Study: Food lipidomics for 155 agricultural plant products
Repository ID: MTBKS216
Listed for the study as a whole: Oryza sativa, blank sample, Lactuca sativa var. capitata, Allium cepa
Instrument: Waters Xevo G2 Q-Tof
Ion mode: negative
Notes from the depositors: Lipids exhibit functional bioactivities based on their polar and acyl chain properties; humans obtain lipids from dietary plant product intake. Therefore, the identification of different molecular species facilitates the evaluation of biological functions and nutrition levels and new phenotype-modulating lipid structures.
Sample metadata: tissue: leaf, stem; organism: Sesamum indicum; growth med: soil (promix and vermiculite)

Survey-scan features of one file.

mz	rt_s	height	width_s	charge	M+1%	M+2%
322.718	47	2.8e2	3	-	-	-
142.882	47	2.1e2	2	-	-	-
131.037	47	1.9e2	2	-	-	-
257.820	48	2.5e2	5	-	-	-
106.040	48	1.7e2	1	-	-	-
320.720	48	6.8e2	2	-	-	-
221.841	48	6.3e2	5	-	-	-
206.977	48	2.5e2	4	-	-	-
160.841	48	2.5e2	2	-	-	-
111.009	48	2.1e2	2	-	-	-
176.844	49	7.0e2	2	-	-	-
219.847	49	6.9e2	4	-	-	-
210.950	49	4.2e2	5	-	-	-
197.810	49	3.6e2	7	-	-	-
255.825	50	4.9e2	2	-	-	-
106.041	50	2.8e2	2	-	-	-
589.338	50	1.5e2	3	-	-	-
134.862	50	1.3e2	3	-	-	-
195.814	50	3.0e2	2	-	-	-
320.719	50	5.2e2	1	-	-	-
199.807	50	3.7e2	2	-	-	-
160.843	50	2.1e2	2	-	-	-
107.023	51	2.3e2	3	-	-	-
123.058	51	1.7e2	4	-	-	-
206.971	51	1.3e2	4	-	-	-
109.042	51	3.7e2	3	-	-	-
320.716	51	2.2e2	2	-	-	-
477.108	51	5.3e2	17	-	-	-
124.052	51	2.9e2	2	-	-	-
257.816	52	5.5e2	3	-	-	-
133.015	52	4.0e2	3	-	-	-
291.199	52	2.7e2	2	-	-	-
148.050	52	2.7e2	2	-	-	-
130.043	52	2.5e2	2	-	-	-
648.195	52	2.7e2	4	-	-	-
612.210	52	2.5e2	3	-	-	-
263.892	52	1.7e2	6	-	-	-
219.852	53	4.5e2	3	-	-	-
318.718	53	1.4e2	8	-	-	-
534.354	53	4.9e2	3	-	-	-
531.328	54	1.6e2	4	-	-	-
219.845	55	6.9e2	6	-	-	-
158.981	55	1.8e2	3	-	-	-
137.035	55	1.1e2	3	-	-	-
144.882	55	2.6e2	4	-	-	-
144.924	55	1.2e2	5	-	-	-
257.820	58	4.3e2	3	-	-	-
195.806	58	3.2e2	5	-	-	-
649.185	58	2.6e2	11	-	-	-
477.099	58	3.4e2	7	-	-	-
320.716	58	2.3e2	3	-	-	-
162.841	58	1.4e2	7	-	-	-
976.700	59	1.5e2	3	-	-	-
732.287	59	3.3e2	4	-	-	-
297.154	59	2.3e2	8	-	-	-
206.972	59	1.4e2	3	-	-	-
623.250	60	2.1e2	3	-	-	-
132.864	60	1.5e2	5	-	-	-
583.333	60	1.3e2	6	-	-	-
191.017	60	3.4e2	4	-	-	-
111.007	60	2.5e2	7	-	-	-
182.838	60	1.4e2	6	-	-	-
615.220	62	3.2e2	5	-	-	-
134.033	62	2.5e2	4	-	-	-
324.713	62	1.5e2	8	-	-	-
320.720	62	3.3e2	3	-	-	-
733.290	62	2.5e2	9	-	-	-
708.211	62	2.2e2	7	-	-	-
612.202	63	5.0e2	5	-	-	-
133.010	63	2.6e2	3	-	-	-
144.922	63	2.4e2	5	-	-	-
158.975	64	3.8e2	11	-	-	-
534.351	64	3.6e2	6	-	-	-
652.186	64	2.2e2	4	-	-	-
523.321	65	5.2e2	8	1	47	-
614.200	65	4.3e2	3	-	-	-
577.274	65	2.8e2	8	-	-	-
976.710	65	3.0e2	4	-	-	-
119.023	65	1.3e2	4	-	-	-
195.814	66	2.3e2	6	-	-	-
261.894	66	1.3e2	4	-	-	-
136.046	67	4.9e2	3	-	-	-
162.835	67	2.6e2	2	-	-	-
322.715	67	4.0e2	5	-	-	-
320.721	67	3.9e2	4	-	-	-
107.023	68	2.1e2	4	-	-	-
109.040	68	5.8e2	5	-	-	-
160.844	68	2.0e2	5	-	-	-
221.844	68	4.6e2	3	-	-	-
261.889	68	2.0e2	3	-	-	-
324.711	68	1.9e2	1	-	-	-
116.925	68	1.3e2	1	-	-	-
255.824	69	3.6e2	3	-	-	-
263.890	69	2.6e2	3	-	-	-
142.041	69	1.8e2	2	-	-	-
133.014	69	2.0e2	2	-	-	-
477.106	69	3.4e2	3	-	-	-
144.875	70	2.7e2	2	-	-	-
100.934	70	5.7e2	2	-	-	-
195.810	70	4.4e2	3	-	-	-
180.840	70	7.1e2	1	-	-	-
137.007	71	1.3e2	3	-	-	-
182.836	71	2.3e2	4	-	-	-
180.839	71	6.8e2	3	-	-	-
111.010	72	2.4e2	2	-	-	-
142.882	72	1.8e2	3	-	-	-
257.822	72	3.0e2	3	-	-	-
324.717	72	2.1e2	2	-	-	-
133.008	72	1.7e2	3	-	-	-
488.349	72	2.0e2	1	-	-	-
134.036	72	2.2e2	2	-	-	-
136.049	73	1.5e2	1	-	-	-
101.934	73	2.2e2	2	-	-	-
297.868	73	1.5e2	2	-	-	-
303.936	73	1.4e2	3	-	-	-
200.855	74	2.3e2	1	-	-	-
191.020	74	4.1e2	3	-	-	-
299.868	74	1.8e2	3	-	-	-
199.804	75	4.8e2	3	-	-	-
142.879	75	1.5e2	2	-	-	-
116.927	75	1.4e2	2	-	-	-
109.040	75	4.5e2	3	-	-	-
311.163	75	4.3e2	2	-	-	-
721.369	76	6.6e2	5	-	-	-
320.718	76	5.2e2	4	-	-	-
197.808	76	3.9e2	5	-	-	-
299.202	76	2.2e2	4	-	-	-
324.717	76	1.3e2	3	-	-	-
664.813	77	3.0e2	2	-	-	-
675.350	77	2.0e2	3	-	-	-
489.353	77	1.5e2	4	-	-	-
345.245	77	1.3e2	2	-	-	-
142.884	77	2.3e2	1	-	-	-
485.323	77	2.0e2	4	-	-	-
738.354	77	1.8e2	4	-	-	-
144.921	77	1.2e2	1	-	-	-
223.844	77	3.4e2	2	-	-	-
252.999	77	2.2e2	2	-	-	-
160.841	77	1.7e2	3	-	-	-
199.802	78	2.5e2	2	-	-	-
664.822	78	2.3e2	3	-	-	-
318.719	78	2.0e2	3	-	-	-
257.819	78	3.3e2	2	-	-	-
120.055	79	1.3e2	2	-	-	-
255.819	80	2.9e2	3	-	-	-
722.384	80	2.5e2	2	-	-	-
101.937	80	1.6e2	3	-	-	-
142.886	80	1.1e2	2	-	-	-
191.016	80	2.4e2	2	-	-	-
322.717	80	4.6e2	6	-	-	-
144.925	80	2.1e2	1	-	-	-
107.025	80	1.6e2	3	-	-	-
200.855	80	1.1e2	2	-	-	-
488.354	81	2.4e2	3	-	-	-
562.306	81	3.0e2	1	-	-	-
158.978	81	2.7e2	3	-	-	-
187.861	81	1.8e2	2	-	-	-
664.388	82	4.9e2	3	-	-	-
101.931	82	1.1e2	3	-	-	-
115.005	82	2.2e2	2	-	-	-
664.325	82	3.1e2	2	-	-	-
305.939	82	1.7e2	5	-	-	-
223.842	82	1.4e2	2	-	-	-
144.058	82	1.4e2	3	-	-	-
142.880	82	1.3e2	3	-	-	-
182.836	83	2.1e2	4	-	-	-
297.877	83	1.3e2	6	-	-	-
160.843	83	1.7e2	1	-	-	-
130.043	83	1.4e2	3	-	-	-
136.052	83	1.9e2	4	-	-	-
721.376	83	1.6e2	2	-	-	-
322.717	84	4.2e2	3	-	-	-
341.903	84	1.7e2	3	-	-	-
106.043	84	1.8e2	2	-	-	-
109.040	84	6.7e2	3	-	-	-
474.261	84	4.0e2	3	-	-	-
206.975	84	1.5e2	2	-	-	-
303.936	84	3.3e2	2	-	-	-
144.879	84	2.8e2	4	-	-	-
660.161	84	1.9e2	1	-	-	-
297.868	84	1.5e2	3	-	-	-
111.006	84	1.1e2	2	-	-	-
158.972	85	2.5e2	2	-	-	-
257.816	86	4.3e2	4	-	-	-
477.107	86	2.7e2	4	-	-	-
142.883	86	2.6e2	1	-	-	-
263.887	86	2.6e2	2	-	-	-
263.893	86	1.9e2	3	-	-	-
145.929	86	1.2e2	2	-	-	-
107.026	86	1.2e2	4	-	-	-
633.388	86	6.0e2	3	1	49	-
261.892	86	4.0e2	2	-	-	-
324.710	87	2.7e2	3	-	-	-
199.803	87	2.2e2	2	-	-	-
141.019	87	2.0e2	2	-	-	-
137.008	87	1.4e2	4	-	-	-
482.259	87	2.2e2	4	-	-	-
191.021	87	4.7e2	3	-	-	-
293.178	87	3.5e2	2	-	-	-
144.923	87	3.0e2	1	-	-	-
